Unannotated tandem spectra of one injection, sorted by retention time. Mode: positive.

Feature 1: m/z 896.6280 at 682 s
strong (>30%): 572.525 554.514
medium (5-30%): 573.531 282.278 555.519 896.629 264.267 574.525 300.293 536.501
weak (<5%): 283.286 537.498 506.494 556.528

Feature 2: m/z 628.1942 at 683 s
strong (>30%): 371.100 223.063 355.067 225.042 299.060
medium (5-30%): 285.008 372.102 356.072 445.120 357.067 297.080 359.026 373.092 281.051

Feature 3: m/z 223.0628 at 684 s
strong (>30%): 223.062 207.034
medium (5-30%): 210.016 126.061 191.003 200.887 211.015 209.004 184.028 207.012 149.006 175.974 199.948 151.107

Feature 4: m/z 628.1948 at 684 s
strong (>30%): 371.100 355.068 223.065 299.060 225.042 285.008 372.102
medium (5-30%): 373.093 356.069 445.119 266.996 224.064 359.032 357.066

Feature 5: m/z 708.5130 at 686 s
strong (>30%): 184.072 708.514 607.390
medium (5-30%): 495.264 551.327 706.538 663.451 439.202 383.140 664.460 706.587 705.587 185.075 608.393

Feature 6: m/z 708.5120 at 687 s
strong (>30%): 184.072 708.515 663.452
medium (5-30%): 551.328 495.269 706.535 607.382 439.201 383.139 664.457 705.585 608.393 496.267 552.328

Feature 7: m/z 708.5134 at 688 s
strong (>30%): 184.072
medium (5-30%): 706.537 708.512 495.262 607.390 663.457 705.587 551.327 664.459 439.206 608.395
weak (<5%): 496.267 552.340 383.141

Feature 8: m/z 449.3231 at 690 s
strong (>30%): 449.323
medium (5-30%): 447.286 187.037
weak (<5%): 447.373 361.264 339.289 429.372 172.980 400.088 431.179 163.074 411.261 145.093 160.102

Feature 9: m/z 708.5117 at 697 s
strong (>30%): 708.511 663.453 184.072 495.266 607.391 551.329
medium (5-30%): 664.460 706.546 439.203 496.268 383.141 705.582 552.331 608.396

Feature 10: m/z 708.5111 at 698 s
strong (>30%): 184.073 708.511 607.390 495.265 663.453 551.329 664.455 439.203
medium (5-30%): 706.532 608.394 552.331 383.139 496.269 705.577

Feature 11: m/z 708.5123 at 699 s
strong (>30%): 184.072 708.513 495.266 607.392 551.330 663.453 439.203 664.461
medium (5-30%): 608.396 383.141 552.332 496.268 327.078 440.204

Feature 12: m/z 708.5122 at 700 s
strong (>30%): 184.072 708.512 495.265 663.451 607.392 551.326 439.205 664.455
medium (5-30%): 706.532 496.267 383.140 608.394 440.206 552.333

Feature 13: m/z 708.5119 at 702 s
strong (>30%): 184.072 708.514
medium (5-30%): 551.327 663.458 706.534 439.201 607.396 495.266 705.586 608.395 496.264 124.999 706.484 552.332

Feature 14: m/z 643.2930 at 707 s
strong (>30%): 643.292
weak (<5%): 504.360 641.485 426.263 497.281 640.909 168.085 640.523 530.350 478.346 450.895 184.081 259.122 522.279

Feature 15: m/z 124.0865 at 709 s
strong (>30%): 124.087
medium (5-30%): 124.038 123.093
weak (<5%): 123.054

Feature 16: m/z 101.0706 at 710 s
strong (>30%): 101.071
medium (5-30%): 100.112 100.095
weak (<5%): 100.073

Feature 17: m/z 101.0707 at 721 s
strong (>30%): 101.070
medium (5-30%): 100.512 100.074 101.035

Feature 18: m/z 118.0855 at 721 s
strong (>30%): 118.084
medium (5-30%): 93.954 76.935

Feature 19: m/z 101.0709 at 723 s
strong (>30%): 101.071
weak (<5%): 84.046

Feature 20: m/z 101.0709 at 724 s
strong (>30%): 101.070
medium (5-30%): 89.999

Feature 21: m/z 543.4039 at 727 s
strong (>30%): 543.402
medium (5-30%): 541.389
weak (<5%): 541.532 252.281 386.757 540.437 227.098 526.493 97.992 540.859 346.259 305.208 93.069 153.090

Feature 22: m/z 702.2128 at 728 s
strong (>30%): 184.074 371.102 355.068 299.058 372.098 223.061 225.044 445.118 285.008 559.476 359.027
medium (5-30%): 373.097 429.084 266.999

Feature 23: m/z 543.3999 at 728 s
strong (>30%): 543.402
medium (5-30%): 541.392 540.532 541.504 541.537 163.148 385.294 470.259 236.149 284.297 264.239 540.189 141.126 327.684

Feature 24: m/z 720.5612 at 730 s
strong (>30%): 184.072 720.559
medium (5-30%): 556.529 577.515 185.076
weak (<5%): 718.540 557.534 124.999 578.518 538.522 717.569 264.264 186.076 282.282

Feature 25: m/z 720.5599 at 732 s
strong (>30%): 184.072
medium (5-30%): 720.559 577.520 125.000
weak (<5%): 185.075 718.540 385.273 578.522 579.483 717.532 86.096 186.077 556.527 104.106

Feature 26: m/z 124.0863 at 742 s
strong (>30%): 124.086
weak (<5%): 115.962

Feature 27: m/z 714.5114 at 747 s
strong (>30%): 573.488 184.072 714.507 574.490
medium (5-30%): 264.266 237.227 577.521 698.550 109.101 163.150 306.276 282.278 177.092 86.095

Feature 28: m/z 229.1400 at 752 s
strong (>30%): 229.138
medium (5-30%): 186.977 119.977 186.949 106.847 98.104 184.891 109.047 132.047 148.091
weak (<5%): 189.106

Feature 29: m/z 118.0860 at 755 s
strong (>30%): 118.084
medium (5-30%): 96.010

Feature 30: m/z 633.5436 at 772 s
strong (>30%): 633.544
medium (5-30%): 323.253 271.225
weak (<5%): 493.459 631.522 630.529 630.483 631.440 261.218 285.239 364.261 617.547 362.193 134.025

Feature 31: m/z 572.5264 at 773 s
strong (>30%): 572.529 554.514
medium (5-30%): 253.123 264.264 282.280 300.291 254.284 555.518 569.499 569.559 570.434 266.251 551.537 569.401

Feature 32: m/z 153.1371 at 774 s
strong (>30%): 153.136
medium (5-30%): 109.072 151.116 110.071 111.074 136.111 113.091
weak (<5%): 135.924

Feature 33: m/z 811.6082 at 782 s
strong (>30%): 184.072
medium (5-30%): 811.604 185.077 808.568
weak (<5%): 807.573 124.998 641.509 186.077 738.882 808.514 371.254

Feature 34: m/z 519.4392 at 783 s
strong (>30%): 519.441
medium (5-30%): 517.417 517.361 93.064 81.069 516.495 224.049 391.365 517.457 504.364
weak (<5%): 504.470 516.294 381.248 516.358

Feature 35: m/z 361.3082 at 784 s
strong (>30%): 361.305
medium (5-30%): 314.211 339.293 81.071 233.019 329.732 225.128 359.245 338.190 159.011 359.273

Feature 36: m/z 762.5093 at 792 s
strong (>30%): 184.072 762.509 760.583
medium (5-30%): 120.967 621.488 625.526 623.506 622.482 185.072 164.008 759.560 186.076 719.446 720.467

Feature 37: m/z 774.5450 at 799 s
strong (>30%): 385.272 774.555 771.514 390.272 770.518
medium (5-30%): 386.278 772.604 728.475 164.005 124.995 391.270 630.493 633.512 280.275

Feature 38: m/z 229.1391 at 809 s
strong (>30%): 229.140
medium (5-30%): 119.976 173.112 189.116 146.956 181.976 211.124 164.966 163.963 145.937

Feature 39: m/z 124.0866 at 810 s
strong (>30%): 124.086
weak (<5%): 83.061

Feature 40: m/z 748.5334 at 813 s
strong (>30%): 748.529 745.175 385.274 184.074 364.263 607.507 386.276 81.071 746.504
medium (5-30%): 744.831 746.576 109.103 744.596 104.109

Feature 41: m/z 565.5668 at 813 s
strong (>30%): 310.307 565.559 282.278 283.277
medium (5-30%): 327.337 281.292 299.302 266.281 563.505 311.309 312.323 97.100 239.184 563.377

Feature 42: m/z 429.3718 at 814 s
strong (>30%): 429.371 165.089 205.119
medium (5-30%): 427.305 177.093 189.132 164.080 203.140 289.232 86.095 191.108 165.052 125.058 163.015

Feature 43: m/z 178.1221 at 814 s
strong (>30%): 178.124
medium (5-30%): 126.974 165.091 119.050 162.097 118.048 137.922

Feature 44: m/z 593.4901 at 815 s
strong (>30%): 593.493
medium (5-30%): 142.937 310.309 309.324
weak (<5%): 591.487 573.501 512.289 590.424 591.346 573.538 574.518 511.274 591.745 151.149

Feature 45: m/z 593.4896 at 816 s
strong (>30%): 593.492
medium (5-30%): 327.330 310.300 511.291 142.939 512.283 590.523 177.054 574.539 591.414
weak (<5%): 545.483 575.518 309.330 453.433

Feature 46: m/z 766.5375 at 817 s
strong (>30%): 184.073 626.519 625.519 766.544
medium (5-30%): 339.291 185.077 762.582 626.438 623.520 101.071 337.213 727.471 105.044 175.125

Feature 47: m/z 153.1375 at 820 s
strong (>30%): 153.138
weak (<5%): 123.078

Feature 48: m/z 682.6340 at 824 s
strong (>30%): 682.639 282.276 664.624
medium (5-30%): 665.638 300.292 611.461 264.271 538.496 283.283 679.515 101.069 270.283 265.253 424.387

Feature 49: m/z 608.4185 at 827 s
strong (>30%): 608.419
weak (<5%): 606.457 215.171 149.133 335.059 266.280 324.193 533.419 539.662 587.510 605.413 605.471 121.101 472.366

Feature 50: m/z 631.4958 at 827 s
strong (>30%): 586.439 474.311
medium (5-30%): 530.372 587.441 629.513 418.245 588.450 475.315 362.183 531.374 629.462 419.246 307.259 240.124

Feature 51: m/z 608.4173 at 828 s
strong (>30%): 608.418
weak (<5%): 264.263 298.264 589.517 449.425 117.094 273.065 606.517 282.253 263.232 289.283 157.093 564.504 346.266

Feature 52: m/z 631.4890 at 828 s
strong (>30%): 586.438 629.501
medium (5-30%): 418.251 324.195 530.382 587.445 474.315 282.157 293.205 419.255 476.320 306.124 339.300 629.559

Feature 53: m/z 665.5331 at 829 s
strong (>30%): 665.532
medium (5-30%): 662.536 663.426 159.088 631.463
weak (<5%): 572.510 179.140 600.499 392.243 642.540 607.390 237.104 358.275 390.729

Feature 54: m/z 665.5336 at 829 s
strong (>30%): 665.535
medium (5-30%): 631.470 662.513 663.414 632.469 663.478 223.141 523.477
weak (<5%): 111.080 524.466 663.588 409.230 526.469 543.506

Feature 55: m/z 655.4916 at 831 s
strong (>30%): 655.494 653.513
weak (<5%): 652.493 419.310 417.300 418.298 638.635 135.074 620.634 159.101 345.245 475.214 308.248 608.919

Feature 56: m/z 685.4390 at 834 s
strong (>30%): 685.435
medium (5-30%): 683.560 682.556 647.641 683.632 178.097 683.491 268.230 682.629 364.184 665.459
weak (<5%): 283.282 378.268 403.277

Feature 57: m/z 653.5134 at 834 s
strong (>30%): 653.510
medium (5-30%): 346.249 651.495 289.180 347.248 203.092 251.120 264.265 181.014
weak (<5%): 544.666 650.439 202.023 637.485 194.091

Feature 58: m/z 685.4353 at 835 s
strong (>30%): 685.437
medium (5-30%): 683.566 376.269
weak (<5%): 682.582 361.144 683.285 186.120 398.339 189.166 409.283 583.352 254.276 397.330 671.552

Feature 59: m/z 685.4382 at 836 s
strong (>30%): 685.437
weak (<5%): 683.542 683.442 682.609 497.273 383.152 237.198 358.086 261.147 337.264 95.075 316.288 348.301 531.411

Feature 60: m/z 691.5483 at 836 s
strong (>30%): 691.550
medium (5-30%): 689.571
weak (<5%): 688.451 687.437 689.443 689.512 350.227 679.359 549.529 357.318 237.175 124.998 149.093 673.603

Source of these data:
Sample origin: Mus musculus
Instrument: maXis
This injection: strain: C57Bl/6; treatment: high-fat diet; material: feces; method: reverse phase C18, ESI positive, maXis Impact HD; health: NASH, obesity, HCC; genotype: wild type; time: 11 months; antibiotics: none; extract: ethanol-water (9:1)
Project: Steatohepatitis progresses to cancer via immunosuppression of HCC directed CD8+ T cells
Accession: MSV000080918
